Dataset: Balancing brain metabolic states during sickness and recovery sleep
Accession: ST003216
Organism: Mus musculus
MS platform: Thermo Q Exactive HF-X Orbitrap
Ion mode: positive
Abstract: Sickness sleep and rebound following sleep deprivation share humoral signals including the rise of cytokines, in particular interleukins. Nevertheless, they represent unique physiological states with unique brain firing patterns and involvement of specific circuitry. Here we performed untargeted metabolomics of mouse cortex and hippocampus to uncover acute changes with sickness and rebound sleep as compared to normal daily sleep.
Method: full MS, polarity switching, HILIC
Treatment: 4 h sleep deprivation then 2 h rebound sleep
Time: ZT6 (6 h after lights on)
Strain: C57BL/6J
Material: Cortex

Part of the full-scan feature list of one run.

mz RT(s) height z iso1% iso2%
137.0822 209 7.5e5 - - -
123.0665 209 5.5e5 - - -
136.0869 209 4.9e5 - - -
152.0818 209 3.5e5 - - -
217.1195 209 3.4e5 - - -
154.0974 209 3.2e5 - - -
175.0978 209 3.0e5 - - -
98.0712 210 2.9e6 - - -
112.0869 210 1.6e6 - - -
140.0818 210 9.6e5 - - -
144.0655 210 8.0e5 - - -
179.0927 210 4.8e5 - - -
163.0977 210 4.0e5 - - -
110.0713 211 8.5e5 - - -
162.0760 211 7.7e5 - - -
85.0760 212 1.1e6 - - -
212.0896 212 4.2e5 - - -
103.0866 212 3.6e5 - - -
239.1388 213 4.3e6 - - -
396.0814 213 4.1e5 - - -
379.0548 213 3.7e5 - - -
432.1793 215 2.7e5 - - -
180.0324 217 7.9e5 - - -
85.0760 218 1.3e6 - - -
103.0865 218 4.4e5 - - -
194.0845 219 4.3e6 - - -
127.0753 220 3.1e5 - - -
212.1022 220 3.1e5 - - -
253.1279 222 3.8e5 - - -
132.0655 224 9.2e5 - - -
98.0712 225 2.7e6 - - -
85.0760 225 2.4e6 - - -
112.0868 225 1.7e6 - - -
99.0552 225 1.1e6 - - -
140.0818 225 1.1e6 - - -
110.0713 225 9.6e5 - - -
137.0821 225 7.1e5 - - -
103.0865 225 7.0e5 - - -
123.0664 225 4.7e5 - - -
167.0927 225 3.2e5 - - -
156.0767 225 3.2e5 - - -
111.0917 225 3.1e5 - - -
171.1127 228 3.7e6 - - -
194.0845 229 4.4e6 - - -
98.0712 229 1.9e6 - - -
112.0869 229 1.4e6 - - -
110.0713 229 8.2e5 - - -
122.0712 229 7.2e5 - - -
137.0821 229 6.3e5 - - -
97.0760 229 5.8e5 - - -
212.0997 229 4.9e5 - - -
163.0977 229 3.9e5 - - -
123.0665 229 3.8e5 - - -
232.1542 230 4.7e6 1 12 -
85.0760 230 3.9e6 - - -
103.0865 230 1.2e6 - - -
128.0818 230 3.0e5 - - -
159.0764 231 3.8e5 - - -
212.0902 233 4.9e5 - - -
241.0581 233 3.9e5 - - -
139.1117 234 3.0e5 - - -
269.1012 236 3.6e6 - - -
194.0844 237 5.0e6 - - -
139.0501 237 1.2e6 - - -
95.0603 237 1.1e6 1 8 -
146.9803 237 5.6e5 - - -
257.1127 237 2.8e5 - - -
125.0709 238 4.8e6 - - -
67.0246 238 3.1e6 - - -
268.1414 238 1.2e6 - - -
67.2754 238 3.8e5 - - -
419.1305 238 3.0e5 - - -
383.2170 238 2.8e5 - - -
171.1491 238 2.7e5 - - -
328.2558 239 2.9e5 - - -
114.0661 240 3.7e6 - - -
268.1168 240 1.0e6 - - -
372.0772 240 8.5e5 - - -
391.2837 240 4.2e5 1 31 -
67.0252 242 4.4e6 - - -
67.0254 242 3.6e6 - - -
212.1010 242 5.9e5 - - -
272.0961 242 4.6e5 2 29 -
269.3845 242 4.2e5 - - -
266.8320 242 4.2e5 - - -
212.0693 242 4.0e5 - - -
141.0909 242 3.1e5 - - -
196.0802 242 3.1e5 - - -
194.0845 243 5.6e6 - - -
137.0587 243 1.8e6 - - -
294.1001 243 1.2e6 1 22 -
647.4580 243 4.3e5 - - -
67.2761 243 4.2e5 - - -
543.1860 243 3.3e5 - - -
419.3150 243 2.7e5 - - -
67.2755 244 5.0e5 - - -
214.0990 244 4.9e5 - - -
268.0951 245 4.2e6 - - -
268.1140 245 2.2e6 - - -
268.1190 245 9.2e5 - - -
293.1037 245 4.0e5 - - -
389.0914 245 3.4e5 - - -
155.1066 245 2.7e5 - - -
67.0247 246 4.9e6 - - -
202.1800 246 4.6e6 1 13 -
268.1383 246 3.1e6 1 11 -
270.1078 246 2.6e6 1 16 -
119.0352 246 8.0e5 - - -
172.2058 246 7.8e5 1 17 -
461.1805 246 6.4e5 - - -
268.0906 246 6.1e5 - - -
67.2756 246 5.5e5 - - -
256.1653 246 3.2e5 - - -
481.1871 246 3.0e5 - - -
296.0890 246 2.7e5 - - -
137.0650 247 5.6e6 - - -
390.0877 247 1.3e6 - - -
268.1218 247 6.4e5 - - -
268.0866 247 6.2e5 - - -
313.1753 247 5.2e5 - - -
276.1954 247 4.9e5 - - -
282.0732 247 4.4e5 - - -
213.0946 247 4.1e5 - - -
180.1593 247 3.6e5 - - -
268.1103 248 2.5e6 - - -
136.0494 248 7.4e5 - - -
136.0753 248 6.2e5 - - -
320.2427 248 5.1e5 - - -
268.0970 249 2.7e6 - - -
268.0694 249 2.2e6 1 11 -
115.0946 249 9.3e5 - - -
212.0707 249 3.8e5 - - -
356.2871 249 3.4e5 - - -
151.1117 249 3.4e5 - - -
339.3447 249 2.7e5 - - -
125.0821 252 4.3e5 - - -
98.0712 253 2.8e6 - - -
103.0865 253 2.4e6 - - -
99.0552 253 1.7e6 - - -
112.0869 253 1.5e6 - - -
110.0712 253 1.4e6 - - -
84.0556 253 1.1e6 - - -
140.0818 253 9.6e5 - - -
76.0393 253 9.4e5 - - -
122.0712 253 9.1e5 - - -
97.0760 253 7.3e5 - - -
87.0552 253 5.3e5 - - -
101.0345 253 5.2e5 - - -
128.0818 253 4.7e5 - - -
128.1182 253 4.5e5 - - -
136.0868 253 4.2e5 - - -
126.0662 253 4.2e5 - - -
163.0977 253 3.2e5 - - -
149.0821 253 3.0e5 - - -
144.0767 253 3.0e5 - - -
167.0928 253 2.9e5 - - -
154.0974 253 2.9e5 - - -
179.0927 253 2.8e5 - - -
117.0658 253 2.7e5 - - -
115.0502 253 2.7e5 - - -
125.0709 254 4.8e6 - - -
289.2481 254 4.6e5 - - -
73.0647 254 3.8e5 - - -
149.1172 254 3.8e5 - - -
194.0845 255 4.7e6 - - -
268.0664 255 6.0e5 - - -
545.4600 255 4.1e5 - - -
212.1211 256 2.9e5 - - -
212.0896 257 4.1e5 - - -
184.1696 257 3.2e5 - - -
135.1015 258 3.2e6 - - -
258.1697 258 7.7e5 1 22 -
276.1801 258 7.1e5 - - -
115.0631 258 5.8e5 - - -
111.0804 258 2.8e5 - - -
584.1958 258 2.8e5 - - -
191.0855 258 2.7e5 - - -
420.1624 260 3.4e5 - - -
125.0960 260 3.0e5 - - -
199.0365 261 1.1e6 - - -
331.2222 261 4.4e5 - - -
85.0760 262 2.2e6 - - -
103.0866 262 7.9e5 - - -
114.0562 262 4.9e5 - - -
76.0393 262 3.4e5 - - -
123.1168 263 7.5e5 - - -
412.1628 264 1.0e6 1 15 -
114.0680 264 6.2e5 - - -
114.0690 264 3.8e5 - - -
206.1022 264 3.3e5 - - -
114.0765 265 2.7e5 - - -
339.0811 266 3.7e5 - - -
236.1173 266 3.1e5 - - -
283.1397 266 3.1e5 - - -
254.1403 267 2.0e6 - - -
237.1138 267 1.3e6 1 10 -
253.1439 267 4.7e5 - - -
281.1463 267 3.0e5 - - -
115.0865 270 3.2e5 - - -
385.2063 271 5.6e5 - - -
